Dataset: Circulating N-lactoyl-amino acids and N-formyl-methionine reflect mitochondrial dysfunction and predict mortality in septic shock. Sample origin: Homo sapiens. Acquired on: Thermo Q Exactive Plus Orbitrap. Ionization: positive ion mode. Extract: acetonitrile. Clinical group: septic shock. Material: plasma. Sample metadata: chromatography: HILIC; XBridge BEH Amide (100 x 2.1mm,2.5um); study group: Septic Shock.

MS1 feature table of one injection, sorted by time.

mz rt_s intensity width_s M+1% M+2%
945.232 130 1.2e5 15 - -
536.242 130 1.1e5 7 - -
174.055 130 8.9e4 8 - -
110.060 130 8.5e4 15 - -
333.144 131 1.0e6 24 18 -
132.044 131 7.2e5 13 - -
274.118 131 3.5e5 19 - -
850.306 131 2.8e5 12 49 -
499.319 131 2.2e5 54 - -
99.044 131 2.0e5 22 - -
535.251 131 1.8e5 22 - -
518.139 131 1.4e5 12 - -
392.254 131 9.7e4 13 - -
195.107 131 9.6e4 9 - -
522.172 131 9.0e4 9 - -
344.279 132 4.4e5 24 21 -
737.222 132 2.6e5 9 36 -
767.343 132 2.0e5 9 59 -
465.239 132 1.2e5 31 - -
350.116 132 1.2e5 41 - -
171.076 132 1.1e5 35 - -
87.044 132 8.8e4 7 - -
833.409 132 8.4e4 7 - -
160.039 132 8.1e4 13 - -
104.071 133 1.2e6 10 - -
127.087 133 1.1e6 5 - -
167.074 133 4.6e5 9 - -
599.285 133 3.9e5 42 - -
568.339 133 3.6e5 19 28 -
768.211 133 2.6e5 9 52 -
351.236 133 1.3e5 21 - -
555.353 133 1.1e5 23 - -
398.181 133 1.0e5 23 - -
261.123 133 8.9e4 20 - -
462.202 133 8.6e4 21 - -
595.271 133 8.2e4 22 - -
451.212 133 8.2e4 13 - -
524.371 134 1.2e6 27 33 5
194.104 134 8.9e5 12 - -
163.075 134 4.9e5 17 - -
